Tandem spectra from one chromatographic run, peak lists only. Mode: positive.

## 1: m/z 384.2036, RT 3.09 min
114.0599:10 118.0843:8 201.1097:9 206.1336:10 222.7711:10 226.0359:8 244.0556:9 260.1281:100 282.9486:10 283.0109:8 297.1162:8 305.1331:10 313.0831:11 317.1520:9 338.1144:13 338.8635:14 340.1387:12 357.2334:8 362.0121:11 369.1477:9 382.1571:9 384.2059:28

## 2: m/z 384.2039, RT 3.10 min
89.0613:15 124.0844:14 133.0798:16 161.0692:13 173.1304:11 187.1049:32 199.0849:9 215.1389:10 243.0389:10 245.9557:9 259.1299:26 260.1283:100 261.0996:9 261.1292:14 262.1348:13 273.1303:10 305.2035:9 313.2094:12 322.1237:10 325.0627:9 335.0827:9 373.0795:9

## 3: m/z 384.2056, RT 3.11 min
82.9460:8 110.0762:9 111.0442:11 133.0783:8 156.0865:10 178.0262:8 187.0935:20 202.1168:8 203.1146:11 205.1328:12 215.0802:8 250.9884:8 256.9822:8 259.1266:33 260.1294:100 261.1285:14 276.0966:9 287.2004:10 288.1213:11 331.1165:10 337.9655:8 384.2048:72

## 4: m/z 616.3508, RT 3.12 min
201.1297:30 204.9751:46 205.9812:37 212.9148:40 229.1727:33 243.9399:37 245.9391:29 246.9223:32 247.1149:32 248.9116:29 274.9316:29 285.9554:35 287.9464:47 291.9399:45 331.9335:32 393.9738:55 475.9869:36 477.9831:40 540.0070:100 558.0133:77 607.7712:29 616.3442:38

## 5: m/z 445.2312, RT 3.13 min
122.0370:8 137.0615:48 151.0757:6 179.0698:13 180.0746:7 231.0502:8 232.0783:6 244.8985:7 250.1421:33 256.0276:7 267.1714:59 309.0336:8 321.2188:10 324.1618:6 329.1453:6 330.9755:6 337.0338:6 343.1591:7 379.1460:8 385.1321:6 435.2403:6 445.2288:100

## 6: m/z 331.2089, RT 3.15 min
75.0389:3 81.0695:3 84.8960:3 109.0027:3 149.0567:14 163.0706:4 166.0872:3 173.1190:3 192.9982:3 195.0297:5 200.0412:4 214.9158:4 215.0603:3 223.1040:3 263.2808:3 272.9479:4 281.0656:3 305.0067:3 316.1247:3 318.1191:4 329.1934:11 331.2083:100

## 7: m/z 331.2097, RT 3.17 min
77.0636:2 105.0363:3 127.0863:2 149.0611:18 181.0079:2 185.1283:2 198.9003:2 208.0741:2 219.0215:2 221.9234:2 233.9708:3 242.0998:2 253.9073:2 264.9656:3 267.0664:2 275.8900:2 288.9072:2 295.0114:2 307.0105:2 313.7048:2 329.1958:12 331.2095:100

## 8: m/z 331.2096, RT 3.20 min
89.0625:2 100.9930:2 134.0576:2 149.0613:16 163.8880:3 171.0091:2 171.0490:3 198.0196:2 199.0228:2 200.0033:2 209.0976:3 241.0763:2 243.0681:2 283.0804:2 284.1444:2 284.9337:2 285.0295:2 302.0396:2 315.0815:2 324.1147:2 329.1941:11 331.2089:100

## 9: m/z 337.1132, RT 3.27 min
84.0809:10 118.0883:10 124.0734:8 136.9228:10 187.1057:10 189.0811:10 196.1116:10 213.0638:8 213.1050:9 256.1260:12 257.1257:44 258.1314:42 258.9810:10 277.2375:11 302.1616:11 303.1318:100 304.1370:26 306.0433:8 320.8218:9 324.1528:10 326.3159:8 330.6907:11

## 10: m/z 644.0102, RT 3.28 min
85.0294:10 136.0728:12 187.0676:11 196.9025:10 244.1276:10 297.9959:10 329.0207:11 356.0816:17 356.2571:8 363.3536:11 371.1437:10 455.0122:8 480.2148:10 518.4410:8 530.4651:10 542.5133:10 557.0253:10 579.9855:14 591.0143:9 597.6977:12 622.0292:15 644.0153:100

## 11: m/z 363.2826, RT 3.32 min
84.0862:11 148.1255:9 198.0987:8 215.1171:9 224.1039:11 237.2029:9 273.1887:7 274.1943:13 283.0045:11 287.2187:10 291.2001:16 292.2062:8 315.8220:7 329.0139:7 337.2104:8 341.8721:10 344.2688:22 345.2586:39 346.2538:9 358.2278:7 361.2878:9 363.2823:100

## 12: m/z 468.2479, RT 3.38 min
124.0797:8 186.0779:12 211.1226:16 250.0476:9 270.1359:13 285.1633:21 288.9960:9 301.1147:10 314.0287:12 318.1974:9 343.1642:18 344.1776:100 345.1823:10 346.1849:9 367.8958:9 369.6801:9 391.4667:10 401.0209:10 433.1811:10 441.9830:9 465.1851:10 468.2546:60

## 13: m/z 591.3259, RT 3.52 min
117.9911:6 205.0977:6 225.1484:7 238.1151:9 247.1584:6 257.0190:7 279.1235:6 285.1626:8 343.1640:100 344.1695:32 390.2120:8 421.0077:8 421.6702:7 425.7339:12 466.2363:9 467.4055:7 499.8128:6 502.1312:7 502.9901:7 530.2092:6 548.2907:7 588.9520:7

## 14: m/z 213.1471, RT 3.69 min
83.0467:7 84.9598:4 119.0440:4 124.9668:5 125.9693:5 131.9285:4 132.9317:5 132.9871:5 143.9944:12 149.9396:4 152.9723:6 165.1310:5 168.9913:5 182.0573:6 188.9398:6 189.0137:6 200.0149:6 207.0144:6 213.1492:100

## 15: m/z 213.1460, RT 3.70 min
84.9540:7 107.0869:7 125.9864:6 143.9970:11 149.9380:6 158.9264:5 180.9126:14 189.9709:10 201.9188:7 209.0656:5 213.1478:100

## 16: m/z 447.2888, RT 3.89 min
111.0426:12 149.1340:9 159.0052:9 167.0878:9 201.0868:9 239.0379:9 248.0811:9 286.1787:10 288.1527:14 291.1523:10 298.1578:11 302.9580:11 317.1243:9 335.6539:10 384.6918:9 386.8650:10 395.7295:20 398.9892:9 426.1829:11 442.1890:20 445.2970:13 447.2907:100

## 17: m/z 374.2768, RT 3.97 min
107.0870:3 119.0849:4 131.0830:3 133.1009:5 135.1153:4 145.1011:8 147.1172:7 159.1161:7 171.1158:8 173.1348:3 187.1492:3 199.1469:4 213.1645:12 214.1658:3 227.1465:4 241.1983:5 261.1833:3 337.2509:8 355.2634:100 356.2662:29 357.2688:3 374.2755:11

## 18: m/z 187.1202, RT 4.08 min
83.9749:7 84.9623:6 101.9895:6 123.9594:10 126.0533:5 127.0617:7 143.0866:7 150.0863:7 151.0597:9 154.0636:9 159.0081:7 163.0767:6 163.1129:5 163.9639:7 173.0711:9 177.0556:6 181.9427:6 187.1183:100

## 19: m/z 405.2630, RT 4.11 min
96.0498:10 125.0815:18 138.0868:10 156.0795:9 223.0578:10 243.1231:10 268.1830:27 301.6726:10 308.1222:9 324.1458:13 325.1659:10 338.1540:10 338.2156:10 351.2335:9 361.1147:11 369.2461:19 370.2695:14 371.2545:17 380.6907:12 385.0303:10 403.1378:10 405.2608:100

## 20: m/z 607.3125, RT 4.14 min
148.0750:32 149.0877:6 164.0700:9 166.0866:89 167.0923:6 257.1287:7 273.1584:27 289.0719:6 289.1574:6 291.1708:100 292.1646:13 299.1411:10 301.1557:14 357.1436:12 358.1573:6 382.9147:6 394.1760:8 482.2303:8 517.6792:6 529.9116:8 605.2973:13 607.3068:75

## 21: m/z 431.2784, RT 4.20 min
165.0705:6 177.1257:5 181.1194:4 205.0910:5 223.9962:5 225.1537:6 243.2161:4 258.1286:6 273.1788:8 287.0740:5 328.9559:4 342.1361:5 354.7108:5 370.3195:4 372.1658:8 385.0952:4 391.0838:6 391.1603:5 392.1966:4 414.1439:5 421.6948:5 431.2760:100

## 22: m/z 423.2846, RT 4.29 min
83.0909:10 121.0603:10 123.0557:12 126.1059:10 180.0864:10 203.0636:11 237.0303:10 323.8757:10 331.2160:16 338.1205:11 350.9985:10 363.2619:23 372.1781:9 375.8880:11 381.9892:14 387.0987:11 387.2798:11 403.2439:9 405.2787:12 417.1779:11 421.2938:9 423.2877:100

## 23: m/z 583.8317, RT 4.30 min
87.0425:25 89.0599:94 102.0670:40 117.0914:18 124.0815:48 133.0867:100 144.0771:65 146.0894:18 166.0918:37 168.1083:22 177.1134:80 188.1033:63 190.1191:22 210.1207:32 221.1386:28 243.1526:19 254.1449:29 265.1527:24 353.2052:17 462.2010:26 481.2665:17 569.3152:25

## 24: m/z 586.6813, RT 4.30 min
80.0572:20 87.0457:13 89.0602:72 102.0707:27 124.0810:20 133.0859:100 144.0772:22 146.0950:34 147.0395:12 166.0946:21 177.1105:50 188.1028:31 210.1201:19 221.1413:11 235.7984:10 323.8492:11 330.1537:11 333.1806:12 343.1627:31 346.1874:12 347.1919:11 464.2175:37

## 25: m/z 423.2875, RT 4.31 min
85.0809:5 123.0596:5 134.1028:5 141.0644:13 165.1257:5 166.0795:5 216.8916:7 233.0988:6 286.8858:5 291.7699:6 332.7047:10 335.2407:6 349.9113:5 350.2922:9 357.1234:7 367.2528:5 370.1631:6 372.0434:6 399.8423:5 403.2432:5 421.2449:6 423.2873:100

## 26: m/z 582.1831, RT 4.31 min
80.0547:22 87.0462:14 89.0612:100 102.0689:38 113.0582:6 117.0928:6 124.0822:51 133.0860:95 146.0932:14 166.0892:13 168.1068:14 177.1122:55 178.1136:11 188.1045:9 190.1183:12 199.1269:24 212.1358:6 214.1130:7 221.1371:21 251.0759:8 270.8455:6 283.1706:6

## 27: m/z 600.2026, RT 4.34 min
80.0556:28 87.0428:16 89.0604:100 90.0650:9 102.0689:34 117.0905:9 124.0810:34 133.0850:77 134.0888:7 146.0937:37 155.0981:16 166.0892:13 177.1112:47 188.0995:7 199.1272:14 210.1217:7 221.1358:23 232.1317:9 243.1453:9 265.1637:11 301.1540:7 450.2673:9

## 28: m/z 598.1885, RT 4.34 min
80.0551:19 89.0605:80 102.0667:56 117.0939:14 124.0802:37 131.0705:13 133.0856:100 146.0936:38 155.1024:28 166.0926:14 168.1087:30 177.1129:86 188.1059:10 199.1277:32 201.1180:12 210.1050:13 221.1344:47 232.1306:16 243.1459:17 265.1567:14 423.0624:10 454.1834:10

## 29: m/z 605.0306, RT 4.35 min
87.0475:39 89.0595:100 102.0680:46 117.0913:16 124.0818:36 131.0696:20 133.0862:82 137.0642:15 144.0774:18 146.0935:25 155.0993:22 166.0919:22 177.1104:78 199.1111:20 221.1393:52 235.7939:19 243.1507:26 254.1335:18 287.1512:14 298.1737:15 478.1915:15 587.2766:14

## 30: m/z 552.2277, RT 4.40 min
89.0587:21 102.0704:25 124.0823:32 133.0840:58 168.1063:15 177.0542:16 177.1112:26 195.0847:14 199.1286:14 249.7974:13 251.7953:12 361.1835:12 396.2276:19 413.2346:41 431.2477:14 492.9839:12 511.2090:15 513.0805:13 527.2820:12 529.2108:100 530.2161:39 550.3287:17

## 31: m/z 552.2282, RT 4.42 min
87.0464:12 89.0570:9 133.0841:17 197.0201:13 210.0914:9 235.7934:9 283.1728:9 308.9909:11 395.2014:11 413.2419:23 414.2399:21 415.2442:12 431.2518:19 493.1911:10 511.2044:27 512.1880:10 529.2136:100 530.1650:9 530.2166:17 531.1964:10 549.1403:10 549.9785:11

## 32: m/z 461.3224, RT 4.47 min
149.0595:5 190.9664:5 199.1510:6 214.0000:5 216.1105:9 247.0175:7 276.0872:5 301.9911:5 337.1812:6 339.1555:5 352.1016:5 353.0255:5 361.0718:6 398.1123:7 400.2614:6 413.3569:7 415.7413:5 444.2170:5 458.8043:5 459.2614:11 459.4823:6 461.3228:100

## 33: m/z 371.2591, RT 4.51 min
100.0398:8 121.0658:9 121.1032:10 145.1016:12 157.1842:9 159.1136:20 166.0812:8 167.0921:9 171.1182:15 185.1337:10 247.0929:10 271.2015:11 284.0484:10 289.2556:10 325.2668:9 335.1938:10 335.2508:15 353.2422:26 354.2770:9 355.2584:20 369.2867:12 371.2542:100

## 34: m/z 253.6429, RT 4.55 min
146.1038:9 166.0726:11 167.0906:10 170.0606:11 170.0825:24 174.1404:9 181.0273:10 183.1071:16 194.0953:9 195.1117:9 196.0964:9 199.1485:9 202.8018:9 206.1149:11 224.1235:29 228.1320:10 233.1310:43 239.1744:12 241.0696:9 242.1344:100 244.1288:14 251.1429:18

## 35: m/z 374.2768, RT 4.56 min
133.1009:2 145.1016:5 157.1006:2 159.1171:6 171.1181:3 183.1172:2 185.1326:3 199.1482:6 213.1634:6 227.1428:3 227.1794:5 239.1791:8 245.1528:6 254.2022:6 255.2081:3 273.1857:4 319.2419:3 337.2525:5 355.2629:100 356.2660:26 357.2684:4 374.2776:9

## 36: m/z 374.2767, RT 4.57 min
119.0861:3 145.1019:6 147.1179:2 157.1003:3 159.1164:5 171.1165:3 199.1470:5 213.1631:5 227.1437:3 227.1792:4 239.1801:7 245.1547:7 246.1552:2 254.2034:5 255.2112:3 273.1845:4 319.2432:2 337.2520:7 355.2632:100 356.2666:29 357.2695:3 374.2770:10

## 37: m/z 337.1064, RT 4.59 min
97.0653:2 135.1191:2 149.0084:2 155.0506:3 155.8701:3 175.0206:2 180.1109:2 216.9993:2 219.2143:2 221.1598:2 235.0983:2 256.0801:2 256.1548:2 289.2169:2 291.1594:2 309.1703:2 313.2029:2 314.1242:2 316.1380:2 333.2379:2 335.1846:15 337.1043:100

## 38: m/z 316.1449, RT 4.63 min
102.0880:5 124.0744:7 134.0953:7 145.0970:5 149.0608:100 150.0672:14 156.9752:5 183.0336:8 203.0642:13 211.0065:5 214.9955:5 243.1236:5 245.2356:7 246.9120:5 256.2645:5 270.8823:5 273.0075:5 278.1674:5 284.0233:9 292.8157:5 298.2715:6 300.1586:5

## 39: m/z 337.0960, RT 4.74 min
121.0930:100 132.0324:57 159.1115:65 163.0367:78 177.1688:62 180.1106:57 181.1009:65 215.1844:87 219.0205:57 235.0849:70 236.0525:81 253.0507:70 259.0689:65 266.9170:73 290.9663:73 291.1441:65 291.9490:57 303.1727:73 312.0885:76 313.0618:73 316.1250:100 326.1761:73

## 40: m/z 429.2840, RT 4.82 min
83.0875:5 111.0760:8 124.0794:6 125.0940:6 137.0462:5 140.9242:6 140.9930:5 151.0588:5 163.1021:6 184.1346:5 215.1432:5 229.1344:5 239.1680:5 272.2424:5 282.2396:5 292.8926:5 302.9497:8 382.0005:5 409.3541:5 413.2757:5 414.3043:7 429.2838:100

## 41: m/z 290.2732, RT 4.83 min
88.0737:7 98.9760:12 99.0416:7 122.0805:8 132.0916:6 141.1226:7 153.0804:7 157.0305:7 164.0640:7 196.0800:10 207.0242:8 209.0701:6 210.9707:6 225.1685:9 242.2409:11 254.2475:7 273.0945:9 273.1339:7 287.1383:7 288.1966:6 288.2417:11 290.2711:100

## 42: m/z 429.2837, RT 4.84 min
136.0703:13 136.9202:5 173.0121:9 173.0876:5 177.0488:6 187.1495:7 215.0557:5 270.9428:5 303.1779:6 310.2844:8 323.1175:6 339.2390:5 349.1742:5 381.0686:9 386.3015:5 387.2318:9 413.3044:21 414.3232:8 417.8614:7 420.6877:7 427.2180:6 429.2854:100

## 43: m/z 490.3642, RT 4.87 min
83.0132:6 95.0632:8 120.0795:6 136.0926:7 139.0234:7 151.0078:7 151.0860:6 154.0958:8 270.9538:6 293.2054:6 331.1549:9 362.1196:8 372.6950:9 423.2363:7 430.3400:15 431.3407:9 448.3510:16 471.3048:9 487.3023:6 488.1808:8 488.3359:15 490.3640:100

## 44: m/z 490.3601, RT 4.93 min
154.0987:14 156.1051:4 189.1292:4 247.2006:5 282.0670:5 310.9217:4 348.9267:4 371.3067:7 391.0508:4 394.9551:5 398.2490:5 408.0556:4 413.1647:4 413.2329:5 415.2144:4 430.3533:6 454.3495:5 465.2213:4 470.3402:5 487.7905:4 488.3532:5 490.3675:100

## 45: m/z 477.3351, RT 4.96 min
123.0535:27 140.1085:8 141.0678:17 147.1159:8 151.0767:8 249.0917:6 255.1289:5 280.0263:6 280.1671:6 333.1239:5 364.3100:6 364.8776:4 389.9838:6 403.7906:7 416.4833:5 422.4820:5 432.1967:4 436.4025:5 437.0573:5 443.8952:5 475.0106:5 477.3371:100

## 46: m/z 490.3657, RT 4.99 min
86.0962:5 135.1229:6 154.0992:17 161.0056:6 161.0816:4 179.0057:5 232.0030:6 264.1451:5 324.0863:9 326.2865:6 342.0520:5 364.1301:5 371.2917:6 398.2820:5 403.1023:5 407.6867:5 430.3634:6 434.9637:6 455.2803:5 470.5504:8 488.3432:9 490.3657:100

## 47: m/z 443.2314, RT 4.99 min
125.1021:6 130.0831:6 130.8921:7 165.9884:8 175.0327:7 184.0724:7 206.1223:6 213.1348:7 275.1304:6 294.1454:7 300.1765:6 311.2097:8 361.8384:7 387.1721:7 397.7611:6 399.1708:19 400.1708:8 403.1014:6 411.0384:7 432.7430:6 435.9841:6 443.2337:100

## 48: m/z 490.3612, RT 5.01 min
85.0859:5 95.0557:4 118.0651:4 124.0781:6 136.0905:4 138.1216:4 154.0989:12 155.1024:5 309.2113:5 338.0797:4 339.2801:6 351.8791:5 384.1150:4 409.1324:5 418.0398:4 430.3393:11 430.5007:5 432.2475:5 450.2114:4 455.3243:5 488.3476:10 490.3651:100

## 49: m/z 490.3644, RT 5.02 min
95.0621:13 121.0996:7 152.0533:7 257.1330:8 288.1695:7 288.9265:7 302.0780:7 311.0506:8 323.2595:10 358.0985:8 371.3128:8 418.8675:13 424.1711:8 427.2671:7 430.3428:12 448.3680:10 450.3676:8 457.1795:8 474.7940:7 485.2650:7 488.3195:13 490.3651:100

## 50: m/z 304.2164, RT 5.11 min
95.0872:7 98.9750:6 116.9869:6 123.1128:5 137.0342:4 141.0927:5 162.0968:4 166.1408:6 171.1023:18 172.0861:4 180.1076:27 189.1141:4 231.2116:6 233.1488:4 252.0931:4 259.1239:4 260.1375:4 265.1495:10 275.1044:4 289.1452:4 295.2096:10 304.2166:100

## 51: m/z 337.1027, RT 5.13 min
102.0604:2 122.0596:3 133.0955:2 140.0722:2 163.1329:2 181.1161:2 201.0354:2 212.9908:2 232.9554:2 234.9613:2 236.2309:2 249.1421:2 265.1283:2 268.8763:2 278.2587:2 296.0727:2 297.2655:3 305.0332:2 319.2829:2 331.2070:2 335.2236:5 337.1042:100

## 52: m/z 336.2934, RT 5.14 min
85.1019:9 98.0593:8 110.1053:8 112.0246:7 114.0812:8 119.0837:6 124.0728:7 149.0958:13 208.2067:7 216.9026:7 250.2485:8 275.0043:8 282.0508:9 286.1440:8 294.2340:7 299.1419:8 309.9223:8 321.1348:6 327.2314:14 333.1411:6 334.2404:6 336.2936:100

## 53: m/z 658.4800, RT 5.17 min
117.0916:100 159.1355:15 163.9663:10 172.0164:10 175.1346:65 176.1351:25 189.1219:10 225.9814:7 231.1605:7 233.1759:42 234.1754:7 300.8871:8 303.1549:8 327.0147:7 340.1984:12 349.2593:32 367.2651:10 407.2907:10 446.2846:7 498.0141:9 505.9702:7 617.0721:10

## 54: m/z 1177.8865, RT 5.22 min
189.1617:3 195.1388:3 203.1845:2 215.1821:3 221.1526:3 233.1566:2 257.2260:2 321.2617:2 339.2680:2 340.2724:2 357.2790:100 358.2811:27 359.2841:4 375.2918:11 376.2883:2 393.2932:2 749.5724:2 767.6074:2 768.5934:2 785.5951:33 786.5939:17 787.6055:5

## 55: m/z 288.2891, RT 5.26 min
83.0840:17 95.0892:11 139.0093:8 145.0157:7 147.1161:9 158.9962:7 167.8604:8 170.9756:9 173.0938:10 177.0778:9 182.9975:10 202.0428:10 216.1309:13 240.2710:13 246.0011:8 267.1560:10 270.2774:68 271.2778:14 273.9441:9 276.0844:17 285.1645:13 288.2880:100

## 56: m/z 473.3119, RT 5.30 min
80.9487:4 88.0458:3 107.0940:4 133.1003:3 137.0457:100 138.0557:9 161.1353:4 186.0702:3 223.1756:3 234.8701:3 254.2523:4 272.2633:3 317.0853:3 319.2625:4 352.9874:3 395.2031:3 409.9798:3 413.2362:4 437.2868:4 449.2572:8 460.1370:3 473.3149:54

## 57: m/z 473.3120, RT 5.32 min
82.9474:3 96.0451:3 99.0981:3 109.0999:4 117.0541:2 119.0427:3 119.0833:4 121.0189:3 126.0581:4 137.0454:100 138.0461:7 168.0641:5 185.0901:3 275.1741:3 291.1648:3 329.2488:3 405.1595:3 411.3077:2 415.2955:3 433.3045:3 457.3268:6 473.3131:90

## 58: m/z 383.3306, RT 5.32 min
84.0823:7 97.0661:10 99.0743:6 109.1003:12 135.1162:9 149.1303:6 159.1190:7 177.1672:11 203.0027:9 204.1238:8 215.1789:16 227.1738:14 229.1959:10 236.2345:8 237.2510:8 255.2227:7 257.2199:8 304.1870:6 365.3204:10 366.3288:7 381.2462:8 383.3315:100

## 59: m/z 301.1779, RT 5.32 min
81.0315:9 152.9753:10 171.0538:15 174.0800:11 186.1432:14 210.9917:7 235.0797:8 235.2307:11 235.9386:13 255.1594:11 258.2893:16 274.1594:11 278.1549:7 284.2975:11 301.1748:100

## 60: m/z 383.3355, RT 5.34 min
81.0699:16 121.1015:10 127.1054:9 135.1169:8 149.1331:8 160.1054:8 163.1444:11 177.1635:12 215.1815:15 236.2396:11 243.2120:15 245.2158:10 255.2149:13 257.0968:8 261.2227:13 273.2259:16 317.2797:9 331.2130:11 364.2826:10 365.3175:17 381.2456:11 383.3337:100

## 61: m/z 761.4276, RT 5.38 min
169.0206:9 212.0539:10 216.0550:9 239.9712:10 249.9592:11 307.2337:13 319.8169:10 337.1263:11 381.1697:14 401.6819:11 419.1719:10 434.3128:11 437.1940:100 498.0530:13 539.4722:9 564.0808:11 566.7045:9 578.8901:11 581.0710:9 656.7999:9 733.4985:11 746.3881:9

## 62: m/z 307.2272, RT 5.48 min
79.0551:48 81.0709:60 83.0860:12 91.0551:31 93.0706:54 95.0862:56 105.0708:25 107.0867:42 109.1016:25 119.0854:25 121.1016:47 131.0851:12 133.1016:34 135.1170:25 145.1011:9 147.1172:26 149.1337:10 159.1170:8 161.1343:8 229.1941:14 247.2051:16 307.2252:100

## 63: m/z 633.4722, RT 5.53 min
205.1124:1 265.1466:2 304.2251:1 307.2248:84 308.2293:20 324.7063:1 325.2225:7 325.7245:2 326.2245:2 345.7429:1 347.2220:16 348.2209:2 349.2360:100 350.2394:22 351.2427:3 383.2074:2 467.3387:6 467.8417:4 468.3444:1 488.3393:5 488.8474:2 489.3506:1

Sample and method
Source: Homo sapiens
Instrument: impact
Study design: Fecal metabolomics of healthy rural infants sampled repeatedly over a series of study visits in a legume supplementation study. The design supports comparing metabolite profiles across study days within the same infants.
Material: feces
Time: day 24
Method: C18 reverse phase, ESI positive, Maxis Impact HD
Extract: ethanol-water (9:1)
Clinical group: healthy
Project: Malawi Legume Study
MassIVE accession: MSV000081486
